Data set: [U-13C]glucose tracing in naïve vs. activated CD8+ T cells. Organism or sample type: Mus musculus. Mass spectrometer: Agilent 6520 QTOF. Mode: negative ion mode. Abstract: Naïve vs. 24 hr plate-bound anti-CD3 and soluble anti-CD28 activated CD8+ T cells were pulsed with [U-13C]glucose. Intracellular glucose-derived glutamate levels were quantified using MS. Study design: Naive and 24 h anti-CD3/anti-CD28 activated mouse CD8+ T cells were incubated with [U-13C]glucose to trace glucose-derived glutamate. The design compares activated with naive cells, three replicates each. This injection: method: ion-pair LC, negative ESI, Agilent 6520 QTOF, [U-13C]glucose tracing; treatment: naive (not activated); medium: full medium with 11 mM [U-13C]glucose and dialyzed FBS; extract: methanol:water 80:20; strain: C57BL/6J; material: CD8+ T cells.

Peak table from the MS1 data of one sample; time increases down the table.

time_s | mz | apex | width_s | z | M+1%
208 | 421.017 | 1.8e3 | 19 | - | -
208 | 383.017 | 1.7e3 | 3 | - | -
208 | 186.997 | 1.3e3 | 5 | - | -
208 | 215.003 | 1.1e3 | 7 | - | -
209 | 301.011 | 2.2e3 | 9 | - | -
209 | 419.014 | 1.9e3 | 1 | - | -
209 | 223.011 | 1.6e3 | 3 | - | -
209 | 227.968 | 1.5e3 | 3 | - | -
209 | 489.016 | 1.3e3 | 2 | - | -
209 | 247.003 | 2.0e3 | 10 | - | -
209 | 507.028 | 1.4e3 | 3 | - | -
209 | 230.051 | 1.3e3 | 2 | - | -
209 | 217.013 | 1.2e3 | 2 | - | -
209 | 287.005 | 2.0e3 | 6 | - | -
209 | 365.014 | 1.8e3 | 14 | - | -
209 | 439.018 | 1.8e3 | 5 | - | -
209 | 469.024 | 1.7e3 | 3 | - | -
209 | 271.009 | 1.5e3 | 14 | - | -
209 | 497.026 | 1.3e3 | 9 | - | -
209 | 209.006 | 3.5e3 | 51 | - | -
209 | 321.009 | 1.9e3 | 26 | 1 | 23
209 | 186.993 | 1.4e3 | 2 | - | -
209 | 175.005 | 1.3e3 | 2 | - | -
210 | 305.010 | 2.2e3 | 6 | - | -
210 | 230.999 | 2.1e3 | 8 | - | -
210 | 403.014 | 1.8e3 | 22 | - | -
210 | 561.030 | 1.2e3 | 5 | - | -
210 | 529.032 | 1.1e3 | 3 | - | -
210 | 115.920 | 3.4e3 | 27 | - | -
210 | 351.008 | 2.5e3 | 25 | - | -
210 | 267.007 | 2.1e3 | 7 | - | -
210 | 581.007 | 1.3e3 | 2 | - | -
210 | 159.009 | 1.3e3 | 5 | - | -
210 | 511.030 | 1.1e3 | 2 | - | -
210 | 98.939 | 1.1e3 | 25 | - | -
210 | 180.991 | 2.8e3 | 16 | - | -
210 | 275.002 | 2.0e3 | 7 | - | -
210 | 313.012 | 1.9e3 | 3 | - | -
210 | 214.999 | 1.1e3 | 2 | - | -
210 | 319.006 | 2.6e3 | 18 | - | -
210 | 101.933 | 2.4e3 | 25 | - | -
210 | 333.011 | 2.2e3 | 32 | - | -
210 | 425.016 | 1.8e3 | 43 | - | -
210 | 429.021 | 1.5e3 | 3 | - | -
210 | 142.996 | 1.2e3 | 4 | - | -
210 | 175.002 | 1.1e3 | 2 | - | -
211 | 225.001 | 2.1e3 | 24 | - | -
211 | 263.006 | 1.9e3 | 12 | - | -
211 | 252.999 | 1.7e3 | 7 | - | -
211 | 347.011 | 1.7e3 | 6 | - | -
211 | 491.029 | 1.2e3 | 2 | - | -
211 | 335.006 | 2.5e3 | 39 | - | -
211 | 168.993 | 2.2e3 | 13 | - | -
211 | 379.009 | 2.0e3 | 7 | - | -
211 | 433.019 | 2.0e3 | 17 | - | -
211 | 281.010 | 2.0e3 | 8 | - | -
211 | 255.011 | 1.4e3 | 2 | - | -
211 | 553.023 | 1.2e3 | 2 | - | -
211 | 423.014 | 2.1e3 | 20 | 1 | 21
211 | 315.004 | 1.9e3 | 12 | - | -
211 | 135.971 | 1.9e3 | 11 | - | -
211 | 345.013 | 1.7e3 | 2 | - | -
211 | 563.027 | 1.5e3 | 15 | - | -
211 | 471.019 | 1.4e3 | 8 | - | -
211 | 189.029 | 1.4e3 | 1 | - | -
211 | 580.999 | 1.3e3 | 2 | - | -
211 | 325.004 | 2.1e3 | 1 | - | -
211 | 251.006 | 2.0e3 | 26 | - | -
211 | 455.015 | 1.9e3 | 23 | - | -
211 | 303.005 | 1.8e3 | 5 | - | -
211 | 223.008 | 1.7e3 | 5 | - | -
211 | 453.015 | 1.5e3 | 3 | - | -
211 | 203.005 | 1.1e3 | 3 | - | -
212 | 373.011 | 3.1e3 | 60 | 1 | 15
212 | 265.001 | 2.5e3 | 21 | - | -
212 | 351.011 | 2.5e3 | 10 | 1 | 21
212 | 139.002 | 2.0e3 | 5 | - | -
212 | 237.003 | 1.8e3 | 3 | - | -
212 | 311.009 | 1.6e3 | 12 | - | -
212 | 409.017 | 1.5e3 | 4 | - | -
212 | 489.017 | 1.3e3 | 3 | - | -
212 | 162.994 | 2.9e3 | 3 | - | -
212 | 299.012 | 2.4e3 | 6 | - | -
212 | 195.812 | 1.9e3 | 23 | - | -
212 | 495.024 | 1.7e3 | 4 | - | -
212 | 447.018 | 1.6e3 | 14 | - | -
212 | 569.030 | 1.5e3 | 39 | - | -
212 | 561.024 | 1.1e3 | 3 | - | -
212 | 127.003 | 1.1e3 | 4 | - | -
212 | 609.039 | 1.1e3 | 13 | - | -
212 | 273.016 | 2.3e3 | 9 | - | -
212 | 363.017 | 1.9e3 | 6 | - | -
212 | 212.994 | 1.9e3 | 8 | - | -
212 | 427.020 | 1.7e3 | 9 | - | -
212 | 439.014 | 1.6e3 | 2 | - | -
212 | 201.004 | 1.1e3 | 14 | - | -
212 | 279.000 | 1.9e3 | 7 | - | -
212 | 481.010 | 1.8e3 | 12 | - | -
212 | 229.005 | 1.8e3 | 10 | - | -
212 | 397.016 | 1.5e3 | 4 | - | -
